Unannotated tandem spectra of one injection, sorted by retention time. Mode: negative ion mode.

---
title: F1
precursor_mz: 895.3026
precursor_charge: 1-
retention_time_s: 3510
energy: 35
MZ: [269.138,545.203,563.173]
intensity: [0.092,1.000,0.545]

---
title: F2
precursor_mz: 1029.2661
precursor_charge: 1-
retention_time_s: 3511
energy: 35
MZ: [985.179]
intensity: [1.000]

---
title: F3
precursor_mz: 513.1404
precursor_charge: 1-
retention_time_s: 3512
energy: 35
MZ: [163.034,325.157,349.131,469.160]
intensity: [0.431,0.043,1.000,0.388]

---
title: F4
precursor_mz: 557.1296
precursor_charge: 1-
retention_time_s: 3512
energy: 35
MZ: [513.165,514.092,535.020,535.688]
intensity: [1.000,0.164,0.091,0.050]

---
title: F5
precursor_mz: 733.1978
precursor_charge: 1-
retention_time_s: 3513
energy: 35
MZ: [253.034,493.183,507.249,545.053,546.183,561.478,563.254,571.532,575.292,593.222,600.285,601.403,612.446,628.618,635.457,643.579,646.321,673.551,686.246,687.563,689.083,699.129,710.907,713.552,714.355,715.250,716.034,716.706]
intensity: [0.115,0.054,0.056,0.197,0.063,0.051,0.154,0.056,0.057,0.081,0.085,0.083,0.057,0.060,0.048,0.077,0.047,0.051,0.076,0.089,1.000,0.049,0.111,0.040,0.104,0.249,0.067,0.068]

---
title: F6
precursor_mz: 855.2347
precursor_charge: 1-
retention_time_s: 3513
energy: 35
MZ: [605.208,811.185,837.294]
intensity: [0.049,1.000,0.054]

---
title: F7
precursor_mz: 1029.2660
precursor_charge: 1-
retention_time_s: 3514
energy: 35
MZ: [984.613,985.233]
intensity: [0.149,1.000]

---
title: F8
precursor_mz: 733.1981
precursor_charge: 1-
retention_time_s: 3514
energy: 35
MZ: [423.371,520.334,545.390,557.045,563.239,565.490,587.202,606.355,613.271,616.074,647.349,686.305,687.133,688.413,689.253,700.549,710.855,711.768,714.237,715.578]
intensity: [0.076,0.040,0.126,0.044,0.341,0.064,0.174,0.052,0.055,0.042,0.099,0.044,0.090,0.441,1.000,0.077,0.070,0.049,0.052,0.119]

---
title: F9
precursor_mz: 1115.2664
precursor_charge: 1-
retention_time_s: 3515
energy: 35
MZ: [1028.035,1030.001,1071.864]
intensity: [1.000,0.053,0.208]

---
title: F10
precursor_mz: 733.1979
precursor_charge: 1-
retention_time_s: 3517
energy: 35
MZ: [236.045,253.138,303.356,330.302,342.983,383.274,392.878,403.319,417.335,545.227,554.977,563.257,564.453,570.760,571.823,593.271,607.268,615.633,629.464,643.513,648.157,666.649,673.646,684.432,689.807,690.590,701.328,715.444]
intensity: [0.085,0.126,0.139,0.184,0.085,0.338,0.138,0.222,0.077,0.134,0.135,0.574,0.118,0.150,0.259,0.085,0.160,0.107,0.091,0.075,0.069,0.121,0.125,0.112,1.000,0.143,0.126,0.317]

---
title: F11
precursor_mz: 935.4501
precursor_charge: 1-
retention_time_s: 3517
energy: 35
MZ: [318.213,336.316,554.325,572.340,598.202,659.243,685.267,703.412,758.559,759.301,804.468,830.341,847.912,848.589,874.301,891.357,917.283]
intensity: [0.105,0.331,0.135,0.186,0.067,0.068,0.050,0.080,0.052,0.147,0.058,0.125,0.240,1.000,0.120,0.258,0.188]

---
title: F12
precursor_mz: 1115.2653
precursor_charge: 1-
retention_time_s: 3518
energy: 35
MZ: [1027.021,1028.144,1029.955,1071.368,1072.125]
intensity: [0.121,1.000,0.054,0.196,0.304]

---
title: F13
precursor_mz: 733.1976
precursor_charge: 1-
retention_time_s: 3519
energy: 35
MZ: [312.379,357.209,363.836,385.126,415.448,521.326,545.208,571.521,575.069,584.167,607.925,647.728,648.377,658.254,671.974,674.080,687.130,688.109,689.312,690.336,697.677,698.550,700.270,703.488,704.569,715.088,716.228,717.781]
intensity: [0.222,0.727,0.329,0.208,0.525,0.276,0.542,0.678,0.242,0.561,0.265,0.680,0.222,0.216,0.591,0.901,0.202,0.415,0.301,1.000,0.313,0.590,0.224,0.465,0.325,0.784,0.511,0.417]

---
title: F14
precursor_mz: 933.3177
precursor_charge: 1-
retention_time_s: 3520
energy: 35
MZ: [334.308,389.242,727.359,739.308,757.256,771.343,799.231,809.284,846.442,889.400,915.357]
intensity: [0.078,0.044,0.072,0.071,1.000,0.064,0.093,0.069,0.290,0.251,0.050]

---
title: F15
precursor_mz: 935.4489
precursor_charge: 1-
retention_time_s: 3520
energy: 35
MZ: [318.281,336.192,554.451,572.375,659.466,703.294,758.400,759.380,804.372,830.363,848.332,874.343,891.392,917.492]
intensity: [0.102,0.279,0.063,0.138,0.047,0.047,0.085,0.166,0.044,0.111,1.000,0.094,0.199,0.146]

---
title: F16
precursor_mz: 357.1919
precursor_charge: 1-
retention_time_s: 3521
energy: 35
MZ: [110.916,183.013,241.128,243.127,255.265,267.307,269.276,295.036,297.166,299.166,302.231,303.316,311.046,313.127,321.116,323.100,324.976,328.232,329.074,339.253]
intensity: [0.049,0.117,0.121,0.154,0.058,0.072,0.118,0.141,0.139,0.227,0.042,0.067,0.204,0.621,0.162,0.078,0.056,0.047,0.126,1.000]

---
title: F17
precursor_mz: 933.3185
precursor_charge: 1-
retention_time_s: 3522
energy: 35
MZ: [334.223,739.344,757.288,771.351,799.153,809.343,846.331,889.279]
intensity: [0.050,0.052,1.000,0.061,0.066,0.055,0.170,0.203]

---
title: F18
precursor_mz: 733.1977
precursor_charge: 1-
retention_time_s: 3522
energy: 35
MZ: [264.812,271.281,419.355,427.125,493.248,517.523,531.214,545.334,559.477,571.171,573.202,578.107,589.278,592.907,601.333,611.302,613.217,630.338,644.311,645.023,647.152,663.465,689.088,691.356,711.843,713.867,716.746,717.412]
intensity: [0.295,0.264,0.206,0.367,0.133,0.250,0.162,0.881,0.424,0.169,0.422,0.144,0.458,0.136,0.212,0.263,0.148,0.142,0.391,0.224,0.447,0.219,0.485,0.389,0.362,0.405,0.921,1.000]

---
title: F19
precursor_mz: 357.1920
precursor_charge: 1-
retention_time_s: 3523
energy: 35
MZ: [183.102,213.032,237.174,257.154,277.197,295.253,299.182,311.304,313.174,327.176,337.015,339.355,341.088]
intensity: [0.050,0.059,0.088,0.099,0.047,0.082,0.045,0.115,0.434,0.048,0.109,1.000,0.187]

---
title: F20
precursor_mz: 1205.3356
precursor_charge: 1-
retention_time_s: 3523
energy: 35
MZ: [483.709,727.366,795.041,845.163,893.554,917.109,977.940,998.985,1016.691,1061.720,1120.363,1142.286,1155.612,1160.825,1163.073,1166.310,1185.989]
intensity: [0.370,0.181,0.181,0.153,0.207,0.172,0.097,0.194,0.111,0.429,0.116,0.106,0.083,0.119,0.257,0.293,1.000]

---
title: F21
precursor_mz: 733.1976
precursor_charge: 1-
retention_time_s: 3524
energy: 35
MZ: [259.163,337.247,342.150,405.217,423.517,448.100,499.282,529.442,545.251,546.430,559.282,562.650,571.152,576.150,587.163,589.201,590.529,601.330,630.941,645.087,647.274,661.297,689.552,690.775,691.538,712.831,715.756,717.083]
intensity: [0.125,0.219,0.169,0.152,0.158,0.241,0.158,0.415,0.515,0.445,0.201,0.133,0.366,0.159,0.355,0.239,0.120,0.268,0.125,0.739,0.265,0.132,0.485,1.000,0.259,0.221,0.169,0.525]

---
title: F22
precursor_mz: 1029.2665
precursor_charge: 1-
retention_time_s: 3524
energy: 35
MZ: [985.616,986.294]
intensity: [0.156,1.000]

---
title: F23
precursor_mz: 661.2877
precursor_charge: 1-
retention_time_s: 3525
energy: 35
MZ: [504.303,601.211,611.260,629.294,643.210]
intensity: [0.069,0.065,0.120,1.000,0.088]

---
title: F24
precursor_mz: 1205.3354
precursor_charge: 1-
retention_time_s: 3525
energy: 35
MZ: [488.064,547.271,899.669,935.648,945.302,969.646,998.520,1017.101,1029.341,1061.346,1063.776,1075.810,1106.696,1113.996,1161.289,1186.026]
intensity: [0.197,0.102,0.111,0.221,0.269,0.350,0.098,0.417,0.110,0.142,0.118,0.320,0.093,0.053,0.117,1.000]

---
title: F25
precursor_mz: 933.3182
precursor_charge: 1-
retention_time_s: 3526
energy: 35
MZ: [334.214,740.346,757.230,758.326,800.234,810.223,846.377,847.470,889.682,890.339]
intensity: [0.045,0.056,0.275,1.000,0.072,0.077,0.066,0.095,0.055,0.162]

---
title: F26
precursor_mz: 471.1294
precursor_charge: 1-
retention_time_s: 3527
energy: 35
MZ: [145.100,163.086,307.137,325.139,427.244]
intensity: [0.062,0.574,1.000,0.622,0.301]

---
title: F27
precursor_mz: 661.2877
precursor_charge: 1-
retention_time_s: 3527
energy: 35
MZ: [504.184,601.269,611.324,629.250,643.130]
intensity: [0.066,0.051,0.118,1.000,0.101]

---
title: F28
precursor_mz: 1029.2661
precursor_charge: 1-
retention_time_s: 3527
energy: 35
MZ: [985.438,986.163]
intensity: [0.094,1.000]

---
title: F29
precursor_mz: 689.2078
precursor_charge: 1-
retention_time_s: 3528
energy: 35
MZ: [587.229,588.240,589.235,607.211]
intensity: [0.128,0.648,1.000,0.061]

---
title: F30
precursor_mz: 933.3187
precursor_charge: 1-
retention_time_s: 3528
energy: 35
MZ: [390.237,740.361,757.238,758.320,772.263,800.342,810.360,847.421,890.426]
intensity: [0.051,0.047,0.348,1.000,0.046,0.064,0.075,0.060,0.254]

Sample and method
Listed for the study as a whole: Petroselinum crispum, blank sample
MS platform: LTQ-FT (Thermo Fisher Scientific)
Sample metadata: tissue: shoot; cultivar: Paramount; organism: Petroselinum crispum
Title: LC-MS analysis of parsley
Repository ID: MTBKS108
